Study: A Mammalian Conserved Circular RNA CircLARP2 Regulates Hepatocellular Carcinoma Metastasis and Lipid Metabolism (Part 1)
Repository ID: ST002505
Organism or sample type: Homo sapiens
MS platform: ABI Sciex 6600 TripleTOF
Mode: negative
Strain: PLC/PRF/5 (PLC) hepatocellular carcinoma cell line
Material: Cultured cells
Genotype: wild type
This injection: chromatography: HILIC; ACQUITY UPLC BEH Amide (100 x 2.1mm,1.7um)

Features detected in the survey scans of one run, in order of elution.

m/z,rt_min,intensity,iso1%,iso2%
206.016,2.84,3.0e3,-,-
398.291,2.84,2.6e3,-,-
354.066,2.84,2.6e3,-,-
555.273,2.84,1.8e3,-,-
381.139,2.84,1.5e3,-,-
338.162,2.84,1.4e3,-,-
246.970,2.84,1.3e3,-,-
293.099,2.84,1.2e3,-,-
328.120,2.84,1.2e3,-,-
269.031,2.84,1.1e3,-,-
847.648,2.84,1.0e3,60,-
254.079,2.84,1.0e3,-,-
355.065,2.85,4.4e3,31,-
192.052,2.85,3.8e3,-,-
211.109,2.85,3.5e3,-,-
334.109,2.85,2.9e3,-,-
170.997,2.85,1.8e3,-,-
797.647,2.85,1.6e3,-,-
147.047,2.85,1.1e3,-,-
798.663,2.85,1.0e3,-,-
498.286,2.86,4.5e3,33,-
315.090,2.86,1.8e3,-,-
337.055,2.86,1.0e3,-,-
498.290,2.88,5.6e3,27,-
273.128,2.88,2.7e3,-,-
479.148,2.88,2.0e3,-,-
328.996,2.88,1.4e3,-,-
408.036,2.88,1.4e3,-,-
310.990,2.88,1.3e3,-,-
132.867,2.88,1.2e3,-,-
713.555,2.89,3.8e3,47,-
218.093,2.89,1.9e3,-,-
418.306,2.89,1.8e3,-,-
715.572,2.89,1.7e3,-,-
160.843,2.89,1.6e3,-,-
310.984,2.89,1.3e3,-,-
132.900,2.89,1.2e3,-,-
763.555,2.90,1.9e3,44,45
507.268,2.90,1.1e3,-,-
345.148,2.91,5.6e3,22,10
761.578,2.91,5.2e3,47,-
883.530,2.91,3.6e3,-,-
887.570,2.91,2.6e3,-,-
203.110,2.91,2.4e3,-,-
745.503,2.91,1.8e3,41,65
859.532,2.91,1.5e3,-,-
311.160,2.91,1.4e3,-,-
171.141,2.91,1.2e3,-,-
833.509,2.91,1.1e3,-,-
759.565,2.91,1.0e3,-,-
723.517,2.92,5.9e3,43,47
795.496,2.92,1.6e3,59,107
709.503,2.94,9.6e3,37,40
198.956,2.94,4.1e3,-,-
483.271,2.94,3.1e3,-,-
327.137,2.94,2.9e3,-,-
164.837,2.94,1.7e3,-,-
257.111,2.94,1.3e3,-,-
229.135,2.94,1.2e3,-,-
307.111,2.95,6.7e3,23,-
492.342,2.95,3.2e3,35,-
206.081,2.95,2.5e3,15,-
481.256,2.95,2.3e3,-,-
392.289,2.95,1.9e3,-,-
335.108,2.95,1.6e3,-,-
197.957,2.95,1.1e3,-,-
294.087,2.95,1.1e3,-,-
312.081,2.96,2.2e3,-,-
490.324,2.96,1.1e3,-,-
602.301,2.96,1.1e3,-,-
234.063,2.97,6.3e3,13,-
198.954,2.97,4.2e3,-,-
528.305,2.97,1.4e3,-,-
401.163,2.98,5.5e3,-,-
337.120,2.98,3.3e3,-,-
229.064,2.98,3.2e3,-,-
97.004,3.00,6.8e3,6,-
514.304,3.00,3.0e3,35,43
390.103,3.00,1.3e3,-,-
140.009,3.01,4.2e3,-,-
163.046,3.01,3.9e3,-,-
417.125,3.01,2.5e3,-,-
390.098,3.01,1.8e3,-,-
186.056,3.01,1.3e3,-,-
344.015,3.01,1.2e3,29,43
308.040,3.01,1.2e3,-,-
164.058,3.02,1.9e3,-,-
331.080,3.02,1.5e3,-,-
308.035,3.02,1.1e3,-,-
225.126,3.02,1.1e3,-,-
897.585,3.05,4.9e3,-,-
552.307,3.05,4.0e3,-,-
532.297,3.05,2.2e3,-,-
894.572,3.05,2.0e3,53,-
534.355,3.05,1.4e3,-,-
329.189,3.06,8.4e3,21,-
604.308,3.06,1.7e3,-,-
464.315,3.07,8.6e3,27,-
328.119,3.07,6.0e3,17,-
303.136,3.07,2.9e3,-,-
578.301,3.07,2.0e3,27,-
868.555,3.07,1.8e3,64,42
359.078,3.08,6.9e3,20,-
119.036,3.08,5.6e3,-,-
526.293,3.08,3.7e3,27,-
371.252,3.08,3.2e3,-,-
450.295,3.08,2.5e3,-,-
135.894,3.08,2.3e3,-,-
154.062,3.08,2.2e3,-,-
520.252,3.08,1.3e3,-,-
408.251,3.08,1.0e3,-,-
220.065,3.10,4.5e3,-,-
494.241,3.11,3.2e3,30,45
504.307,3.11,2.2e3,38,-
536.253,3.11,1.5e3,-,-
544.314,3.11,1.1e3,-,-
318.090,3.12,2.9e3,32,-
229.135,3.12,2.0e3,-,-
209.057,3.12,1.1e3,-,-
343.086,3.12,1.1e3,-,-
528.285,3.15,7.9e3,25,-
233.102,3.15,1.4e3,-,-
337.119,3.15,1.4e3,-,-
542.337,3.15,1.3e3,-,-
162.839,3.16,2.7e3,-,-
136.891,3.17,6.9e3,-,-
92.928,3.17,4.6e3,-,-
582.233,3.17,1.7e3,36,54
157.123,3.17,1.3e3,-,-
336.227,3.17,1.2e3,-,-
516.323,3.18,2.5e3,-,-
160.841,3.18,2.0e3,-,-
558.233,3.18,1.1e3,-,-
308.147,3.18,1.1e3,-,-
518.320,3.18,1.0e3,-,-
294.134,3.20,5.9e3,-,-
130.889,3.20,3.4e3,11,43
250.060,3.20,2.7e3,-,-
805.501,3.20,1.2e3,-,-
337.117,3.20,1.0e3,-,-
252.058,3.20,1.0e3,-,-
409.342,3.21,4.9e3,29,-
296.099,3.21,4.3e3,-,-
498.263,3.21,2.2e3,-,-
536.246,3.21,1.9e3,31,-
277.155,3.21,1.7e3,-,-
332.076,3.21,1.5e3,-,-
262.088,3.21,1.3e3,-,-
436.951,3.22,5.2e3,15,-
231.081,3.22,5.0e3,-,-
630.389,3.22,2.7e3,56,-
538.254,3.22,1.4e3,29,-
293.068,3.22,1.0e3,-,-
197.093,3.23,4.8e3,10,-
221.105,3.23,1.7e3,-,-
476.276,3.23,1.5e3,-,-
832.512,3.25,3.4e3,-,-
99.925,3.25,2.7e3,-,-
806.500,3.25,2.1e3,-,-
452.278,3.26,8.3e3,24,6
907.533,3.26,5.3e3,55,-
897.553,3.26,4.5e3,47,-
899.568,3.27,6.5e3,64,-
367.129,3.27,5.1e3,-,-
915.596,3.27,3.6e3,63,-
943.505,3.27,3.4e3,61,66
333.111,3.27,3.1e3,30,-
941.487,3.27,2.2e3,57,-
895.530,3.27,1.7e3,42,-
880.744,3.27,1.5e3,-,-
731.484,3.27,1.4e3,-,-
368.138,3.27,1.3e3,-,-
989.535,3.27,1.2e3,-,-
882.761,3.27,1.1e3,-,-
901.581,3.28,5.4e3,42,-
450.258,3.28,4.3e3,-,-
318.091,3.28,3.1e3,-,-
810.527,3.28,3.0e3,45,-
383.324,3.28,2.7e3,-,-
472.280,3.28,1.8e3,-,-
371.121,3.28,1.7e3,-,-
381.312,3.28,1.4e3,-,-
989.522,3.28,1.2e3,72,45
946.503,3.28,1.1e3,-,-
95.934,3.28,1.1e3,-,-
151.025,3.29,6.1e3,-,-
747.500,3.29,1.3e3,49,-
782.493,3.29,1.3e3,80,-
785.513,3.29,1.2e3,-,-
596.399,3.30,3.7e3,51,-
845.521,3.30,2.5e3,54,-
856.503,3.30,2.3e3,-,-
891.590,3.30,1.6e3,-,-
847.527,3.31,6.7e3,68,-
758.496,3.33,4.2e3,56,-
831.505,3.33,2.9e3,-,-
919.507,3.33,2.1e3,47,50
372.196,3.33,1.8e3,34,-
342.236,3.33,1.7e3,22,-
917.499,3.33,1.7e3,-,-
